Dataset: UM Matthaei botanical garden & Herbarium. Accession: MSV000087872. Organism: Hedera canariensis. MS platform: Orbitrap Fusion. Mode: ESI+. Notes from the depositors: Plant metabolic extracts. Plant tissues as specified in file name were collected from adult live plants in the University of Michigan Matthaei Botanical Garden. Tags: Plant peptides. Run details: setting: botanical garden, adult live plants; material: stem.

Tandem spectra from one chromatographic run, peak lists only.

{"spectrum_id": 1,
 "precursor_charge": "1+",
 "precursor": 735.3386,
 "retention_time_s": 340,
 "mass": [337.7609, 337.7993, 371.6779, 380.7673, 529.2375, 632.2741, 692.2927, 707.3002, 717.3242, 735.3359],
 "abundance": [13, 10, 5, 6, 5, 8, 8, 14, 7, 100]}

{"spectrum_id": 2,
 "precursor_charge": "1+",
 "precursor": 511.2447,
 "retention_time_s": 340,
 "mass": [73.0037, 224.1021, 493.2319, 511.2436],
 "abundance": [5, 5, 100, 98]}

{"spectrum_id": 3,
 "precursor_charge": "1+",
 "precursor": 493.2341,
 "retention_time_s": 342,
 "mass": [197.9506, 199.7951, 236.8336, 395.1955, 396.2039, 493.2328],
 "abundance": [1, 1, 1, 14, 13, 100]}

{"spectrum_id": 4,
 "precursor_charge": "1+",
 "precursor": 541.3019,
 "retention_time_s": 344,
 "mass": [398.2066, 424.2221, 450.2014, 467.2282, 541.3013],
 "abundance": [89, 7, 5, 100, 70]}

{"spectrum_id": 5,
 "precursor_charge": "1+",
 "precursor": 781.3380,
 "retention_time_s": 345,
 "mass": [56.9099, 337.7408, 337.7763, 383.1927, 395.2561, 399.1930, 482.7135, 781.3417],
 "abundance": [3, 8, 8, 20, 4, 10, 4, 100]}

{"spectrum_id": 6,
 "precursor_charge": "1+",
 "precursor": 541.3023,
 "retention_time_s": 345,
 "mass": [398.2065, 424.2217, 467.2278, 541.3007],
 "abundance": [78, 7, 100, 56]}

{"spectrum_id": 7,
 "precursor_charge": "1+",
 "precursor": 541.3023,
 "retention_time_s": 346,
 "mass": [398.2065, 424.2237, 450.2018, 467.2280, 541.3013],
 "abundance": [72, 5, 4, 100, 51]}

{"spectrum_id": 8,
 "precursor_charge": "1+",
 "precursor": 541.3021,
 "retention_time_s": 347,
 "mass": [398.2065, 424.2223, 450.2028, 467.2283, 541.3019],
 "abundance": [71, 6, 6, 100, 47]}

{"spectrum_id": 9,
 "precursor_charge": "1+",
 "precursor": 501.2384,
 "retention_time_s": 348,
 "mass": [177.0546, 366.2992, 483.2267, 501.2355],
 "abundance": [19, 6, 28, 100]}

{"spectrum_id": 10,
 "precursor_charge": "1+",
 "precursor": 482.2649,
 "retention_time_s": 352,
 "mass": [379.1278, 380.1311, 482.2638],
 "abundance": [23, 100, 45]}

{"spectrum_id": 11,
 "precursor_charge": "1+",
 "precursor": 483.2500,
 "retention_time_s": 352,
 "mass": [154.1223, 192.0652, 276.1591, 297.1583, 379.1263, 380.1305, 381.1335, 383.1949, 451.2210, 483.2476],
 "abundance": [12, 2, 17, 4, 4, 12, 33, 2, 3, 100]}

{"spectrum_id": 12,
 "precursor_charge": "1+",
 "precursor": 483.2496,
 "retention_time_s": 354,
 "mass": [154.1222, 188.0699, 190.0859, 192.0644, 276.1589, 297.1580, 329.1841, 383.1952, 451.2199, 483.2464],
 "abundance": [13, 2, 1, 2, 15, 2, 1, 2, 4, 100]}

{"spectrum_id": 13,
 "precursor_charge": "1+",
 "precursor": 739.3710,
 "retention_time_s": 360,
 "mass": [86.9792, 337.7373, 337.7820, 447.3303, 739.3665],
 "abundance": [5, 18, 17, 8, 100]}

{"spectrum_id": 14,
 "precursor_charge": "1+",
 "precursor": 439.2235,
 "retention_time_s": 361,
 "mass": [61.0757, 105.9041, 259.8773, 274.1245, 337.7283, 337.7668, 365.1499, 376.7689, 378.2487, 439.2203],
 "abundance": [4, 4, 6, 5, 9, 18, 14, 7, 5, 100]}

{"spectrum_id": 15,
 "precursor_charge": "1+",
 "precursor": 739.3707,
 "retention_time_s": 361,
 "mass": [135.1598, 329.1278, 331.1417, 337.7337, 337.7715, 360.9729, 483.3402, 695.2846, 739.3696],
 "abundance": [6, 11, 9, 15, 18, 7, 9, 13, 100]}

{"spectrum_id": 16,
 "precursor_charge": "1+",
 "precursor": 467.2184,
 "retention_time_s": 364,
 "mass": [251.1568, 252.1571, 333.1215, 337.7454, 337.7846, 361.1179, 365.1497, 393.1448, 407.1956, 467.2170],
 "abundance": [4, 11, 5, 8, 10, 12, 10, 22, 10, 100]}

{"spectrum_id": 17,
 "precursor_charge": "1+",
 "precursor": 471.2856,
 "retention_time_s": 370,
 "mass": [57.0704, 80.0500, 83.0856, 188.1065, 371.1942, 397.2114, 471.2825],
 "abundance": [3, 3, 3, 16, 17, 64, 100]}

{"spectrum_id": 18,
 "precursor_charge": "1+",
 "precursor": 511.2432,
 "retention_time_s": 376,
 "mass": [107.0862, 296.1262, 339.2891, 366.1317, 424.1745, 440.2132, 449.2021, 468.2010, 481.2307, 511.2427],
 "abundance": [2, 2, 3, 2, 6, 2, 2, 11, 2, 100]}

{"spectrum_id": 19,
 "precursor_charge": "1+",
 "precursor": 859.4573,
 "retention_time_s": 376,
 "mass": [307.1421, 322.8523, 337.7558, 337.7944, 341.1854, 455.2915, 503.2383, 573.2786, 767.3662, 785.3819],
 "abundance": [6, 6, 14, 12, 49, 9, 21, 25, 16, 100]}

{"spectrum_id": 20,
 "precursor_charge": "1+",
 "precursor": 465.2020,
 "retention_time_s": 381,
 "mass": [54.0235, 75.0294, 103.9254, 303.0509, 348.4038, 349.1183, 359.1013, 377.1143, 421.1756, 465.2015],
 "abundance": [4, 6, 5, 14, 5, 12, 5, 7, 30, 100]}

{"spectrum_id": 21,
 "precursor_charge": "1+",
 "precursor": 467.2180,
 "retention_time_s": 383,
 "mass": [333.1219, 334.1293, 349.1166, 361.1177, 393.1435, 467.2169],
 "abundance": [2, 3, 1, 14, 18, 100]}

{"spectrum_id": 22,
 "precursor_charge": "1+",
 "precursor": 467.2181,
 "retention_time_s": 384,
 "mass": [313.2722, 333.1228, 334.1304, 351.1312, 361.1169, 379.1280, 393.1437, 411.1546, 423.1899, 467.2163],
 "abundance": [2, 3, 3, 1, 14, 4, 15, 1, 1, 100]}

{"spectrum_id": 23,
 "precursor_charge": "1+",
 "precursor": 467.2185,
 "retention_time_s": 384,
 "mass": [313.2722, 321.1944, 335.1009, 361.1178, 365.1489, 379.1269, 393.1446, 411.1518, 423.1868, 467.2137],
 "abundance": [4, 9, 5, 14, 4, 19, 13, 8, 7, 100]}

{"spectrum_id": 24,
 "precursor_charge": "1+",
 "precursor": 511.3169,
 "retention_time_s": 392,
 "mass": [55.0549, 73.0653, 129.1273, 236.1072, 305.1642, 323.1744, 339.2882, 365.1860, 383.1956, 511.3159],
 "abundance": [18, 13, 4, 3, 5, 11, 4, 4, 23, 100]}

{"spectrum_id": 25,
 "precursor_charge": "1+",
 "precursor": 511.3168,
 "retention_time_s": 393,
 "mass": [55.0549, 73.0653, 129.1273, 236.1070, 305.1642, 323.1746, 365.1837, 383.1958, 437.2439, 511.3160],
 "abundance": [16, 12, 3, 3, 3, 13, 4, 23, 3, 100]}

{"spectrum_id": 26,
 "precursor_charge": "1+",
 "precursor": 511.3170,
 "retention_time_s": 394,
 "mass": [55.0550, 73.0653, 129.1274, 236.1067, 298.1437, 323.1749, 365.1849, 383.1958, 437.2433, 511.3159],
 "abundance": [13, 10, 2, 3, 2, 13, 3, 22, 4, 100]}

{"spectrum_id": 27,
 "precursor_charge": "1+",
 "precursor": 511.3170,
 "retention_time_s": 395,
 "mass": [55.0549, 57.0706, 73.0653, 129.1273, 323.1748, 339.2888, 365.1841, 383.1961, 437.2430, 511.3159],
 "abundance": [10, 5, 8, 3, 15, 5, 3, 20, 3, 100]}

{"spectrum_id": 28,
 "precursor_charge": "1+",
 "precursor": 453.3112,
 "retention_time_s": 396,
 "mass": [57.9261, 149.8996, 186.0311, 238.2790, 247.1223, 248.1257, 299.1751, 337.7363, 337.7740, 453.3107],
 "abundance": [2, 2, 2, 2, 9, 10, 4, 5, 4, 100]}

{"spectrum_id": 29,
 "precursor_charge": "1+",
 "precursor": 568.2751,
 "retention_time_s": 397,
 "mass": [85.0288, 207.0651, 212.1069, 282.1117, 286.1423, 296.1277, 314.1374, 332.1483, 476.1930, 494.2016],
 "abundance": [7, 9, 15, 15, 11, 31, 33, 37, 9, 100]}

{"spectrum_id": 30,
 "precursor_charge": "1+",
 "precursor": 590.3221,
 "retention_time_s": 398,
 "mass": [68.9398, 89.0602, 133.0859, 200.9897, 337.7315, 337.7661, 398.2072, 413.3011, 505.6778, 590.3214],
 "abundance": [6, 15, 10, 7, 10, 15, 100, 7, 7, 40]}

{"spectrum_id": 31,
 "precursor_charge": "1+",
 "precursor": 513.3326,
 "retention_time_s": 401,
 "mass": [57.0705, 63.0216, 73.0654, 134.1659, 165.8315, 337.7232, 337.7592, 337.8174, 385.2113, 513.3315],
 "abundance": [6, 6, 6, 5, 5, 8, 18, 6, 17, 100]}

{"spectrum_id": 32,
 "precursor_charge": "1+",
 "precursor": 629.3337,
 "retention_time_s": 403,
 "mass": [131.1535, 311.8759, 337.7459, 337.7849, 398.2065, 410.2055, 424.2230, 442.7099, 555.2584, 629.3329],
 "abundance": [5, 6, 9, 15, 79, 21, 11, 6, 22, 100]}

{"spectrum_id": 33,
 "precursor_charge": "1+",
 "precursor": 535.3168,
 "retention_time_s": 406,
 "mass": [75.1051, 90.9839, 168.0999, 337.7755, 432.2519, 492.2773, 507.2860, 515.3925, 517.9240, 535.3148],
 "abundance": [5, 5, 5, 19, 8, 10, 11, 5, 6, 100]}

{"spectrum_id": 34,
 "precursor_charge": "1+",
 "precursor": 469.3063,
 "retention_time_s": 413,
 "mass": [50.0801, 150.0905, 155.8098, 174.0913, 247.8966, 323.1743, 337.7548, 337.7943, 341.1854, 469.3048],
 "abundance": [2, 4, 3, 11, 4, 4, 8, 9, 16, 100]}

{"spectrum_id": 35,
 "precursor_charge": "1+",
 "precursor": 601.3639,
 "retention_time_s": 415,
 "mass": [219.1739, 381.1821, 383.1951, 601.3629],
 "abundance": [100, 5, 24, 28]}

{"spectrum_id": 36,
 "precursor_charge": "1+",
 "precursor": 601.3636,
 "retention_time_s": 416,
 "mass": [219.1739, 381.1791, 383.1958, 601.3624],
 "abundance": [100, 5, 23, 35]}

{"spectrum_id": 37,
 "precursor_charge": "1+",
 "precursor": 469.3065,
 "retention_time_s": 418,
 "mass": [198.0911, 250.1220, 276.1377, 278.1172, 292.1321, 304.1327, 321.1591, 378.2057, 395.2322, 469.3051],
 "abundance": [5, 6, 9, 9, 5, 11, 100, 7, 15, 20]}

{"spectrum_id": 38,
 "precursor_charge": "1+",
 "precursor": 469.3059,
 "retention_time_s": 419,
 "mass": [250.1221, 276.1373, 278.1173, 292.1323, 304.1328, 310.1793, 321.1592, 378.2059, 395.2327, 469.3050],
 "abundance": [7, 9, 8, 5, 11, 5, 100, 8, 17, 23]}

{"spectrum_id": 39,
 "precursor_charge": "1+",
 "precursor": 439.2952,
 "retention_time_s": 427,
 "mass": [220.1111, 248.1067, 274.1198, 291.1487, 311.1739, 337.7487, 337.7896, 348.1952, 365.2219, 439.2953],
 "abundance": [6, 10, 7, 100, 13, 8, 10, 5, 13, 98]}

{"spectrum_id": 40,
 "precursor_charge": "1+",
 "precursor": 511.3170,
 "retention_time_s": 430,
 "mass": [55.0548, 73.0652, 296.1276, 337.7305, 337.7694, 339.2888, 340.1534, 383.1947, 419.1935, 511.3159],
 "abundance": [3, 4, 12, 4, 8, 21, 12, 26, 3, 100]}

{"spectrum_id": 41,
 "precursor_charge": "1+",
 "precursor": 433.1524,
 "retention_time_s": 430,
 "mass": [153.1404, 163.8375, 169.0254, 270.9605, 271.8166, 337.7060, 337.7439, 337.7809, 388.1444, 433.1515],
 "abundance": [6, 6, 12, 6, 6, 7, 13, 10, 6, 100]}

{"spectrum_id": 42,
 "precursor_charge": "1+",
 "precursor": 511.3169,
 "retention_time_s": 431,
 "mass": [237.0029, 296.1284, 337.7396, 339.2886, 340.1549, 383.1972, 405.0815, 454.6869, 498.7715, 511.3158],
 "abundance": [3, 14, 9, 28, 13, 27, 3, 4, 4, 100]}

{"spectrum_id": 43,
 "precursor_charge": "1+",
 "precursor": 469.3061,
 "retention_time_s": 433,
 "mass": [124.0756, 174.0912, 198.0909, 276.1379, 278.1166, 304.1326, 321.1591, 378.2050, 395.2317, 469.3032],
 "abundance": [5, 5, 10, 10, 6, 11, 100, 12, 18, 9]}

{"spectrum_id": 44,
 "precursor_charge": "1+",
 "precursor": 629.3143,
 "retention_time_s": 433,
 "mass": [89.0600, 145.1214, 185.1143, 205.0470, 235.0934, 269.1732, 305.1363, 397.2181, 467.2600, 629.3129],
 "abundance": [4, 5, 33, 8, 11, 19, 7, 56, 18, 100]}

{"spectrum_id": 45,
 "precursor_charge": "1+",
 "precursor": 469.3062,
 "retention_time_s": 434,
 "mass": [198.0905, 276.1390, 278.1165, 292.1317, 304.1342, 311.2111, 321.1587, 367.1287, 378.2049, 395.2321],
 "abundance": [7, 12, 7, 8, 15, 7, 100, 12, 13, 23]}

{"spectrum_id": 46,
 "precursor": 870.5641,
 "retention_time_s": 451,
 "mass": [459.2168, 492.2513, 519.2383, 520.2476, 531.2370, 533.2547, 548.2755, 591.2617, 592.2663, 870.5623],
 "abundance": [4, 3, 10, 10, 11, 6, 7, 10, 25, 100]}

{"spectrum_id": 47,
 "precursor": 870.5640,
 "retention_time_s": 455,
 "mass": [492.2549, 519.2381, 520.2466, 531.2380, 533.2524, 548.2770, 591.2603, 592.2666, 593.2740, 870.5629],
 "abundance": [3, 11, 8, 12, 6, 6, 10, 25, 4, 100]}

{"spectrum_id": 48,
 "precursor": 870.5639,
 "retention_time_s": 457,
 "mass": [459.2180, 519.2387, 520.2464, 531.2391, 533.2545, 548.2759, 591.2593, 592.2665, 593.2753, 870.5631],
 "abundance": [4, 12, 8, 12, 6, 6, 10, 26, 5, 100]}

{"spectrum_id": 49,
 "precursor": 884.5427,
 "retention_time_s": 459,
 "mass": [533.2170, 534.2252, 545.2171, 547.2329, 562.2562, 605.2383, 606.2450, 607.2527, 608.2580, 884.5415],
 "abundance": [18, 9, 33, 16, 7, 34, 30, 13, 10, 100]}

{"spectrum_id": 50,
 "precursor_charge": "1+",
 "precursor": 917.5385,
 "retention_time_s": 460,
 "mass": [517.2222, 551.2297, 552.2355, 561.2105, 579.2204, 595.2557, 611.2480, 621.2305, 639.2433, 899.5286],
 "abundance": [24, 22, 42, 21, 36, 15, 12, 57, 100, 13]}

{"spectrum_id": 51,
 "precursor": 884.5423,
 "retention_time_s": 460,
 "mass": [533.2172, 534.2255, 545.2173, 547.2327, 605.2385, 606.2453, 607.2531, 608.2574, 852.5196, 884.5419],
 "abundance": [17, 9, 31, 13, 33, 28, 11, 10, 7, 100]}

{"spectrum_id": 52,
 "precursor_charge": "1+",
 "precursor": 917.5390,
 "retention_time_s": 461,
 "mass": [517.2217, 535.2346, 551.2280, 552.2343, 561.2154, 579.2206, 595.2548, 621.2307, 639.2438, 899.5336],
 "abundance": [18, 12, 23, 36, 14, 22, 19, 58, 100, 14]}

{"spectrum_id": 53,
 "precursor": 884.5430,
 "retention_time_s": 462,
 "mass": [533.2180, 534.2245, 545.2177, 547.2337, 605.2385, 606.2453, 607.2529, 608.2573, 852.5176, 884.5420],
 "abundance": [18, 8, 33, 13, 34, 28, 10, 8, 8, 100]}

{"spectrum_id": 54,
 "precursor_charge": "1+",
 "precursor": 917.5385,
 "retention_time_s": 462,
 "mass": [517.2223, 535.2316, 551.2277, 552.2355, 561.2111, 579.2200, 595.2538, 621.2313, 639.2425, 899.5292],
 "abundance": [21, 12, 23, 42, 18, 30, 14, 54, 100, 23]}

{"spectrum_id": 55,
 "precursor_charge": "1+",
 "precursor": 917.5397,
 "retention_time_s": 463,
 "mass": [517.2232, 535.2341, 551.2279, 552.2350, 561.2147, 579.2191, 595.2533, 621.2315, 639.2426, 899.5253],
 "abundance": [15, 13, 23, 35, 16, 26, 15, 42, 100, 16]}

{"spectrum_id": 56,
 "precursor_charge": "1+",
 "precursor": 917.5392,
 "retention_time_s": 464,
 "mass": [517.2237, 535.2327, 551.2278, 552.2354, 561.2133, 579.2211, 595.2551, 621.2325, 639.2432, 899.5292],
 "abundance": [17, 11, 23, 33, 15, 25, 16, 42, 100, 17]}

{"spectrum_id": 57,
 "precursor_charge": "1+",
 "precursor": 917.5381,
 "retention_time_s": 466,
 "mass": [517.2232, 535.2343, 551.2265, 552.2360, 561.2118, 579.2192, 595.2533, 621.2323, 639.2436, 899.5331],
 "abundance": [26, 12, 22, 37, 18, 26, 17, 47, 100, 18]}

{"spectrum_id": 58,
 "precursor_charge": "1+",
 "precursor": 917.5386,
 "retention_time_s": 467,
 "mass": [517.2219, 535.2314, 551.2286, 552.2344, 561.2102, 579.2189, 595.2532, 621.2308, 639.2429, 899.5319],
 "abundance": [24, 12, 25, 39, 20, 30, 22, 48, 100, 17]}

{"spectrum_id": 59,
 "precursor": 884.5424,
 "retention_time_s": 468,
 "mass": [533.2175, 534.2237, 545.2176, 547.2333, 605.2383, 606.2452, 607.2518, 608.2560, 852.5144, 884.5419],
 "abundance": [18, 8, 32, 14, 33, 27, 10, 8, 7, 100]}

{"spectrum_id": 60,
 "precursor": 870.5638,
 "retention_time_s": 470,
 "mass": [459.2169, 519.2379, 520.2460, 531.2377, 533.2534, 548.2763, 591.2589, 592.2662, 593.2739, 870.5626],
 "abundance": [4, 12, 8, 12, 6, 6, 11, 25, 6, 100]}
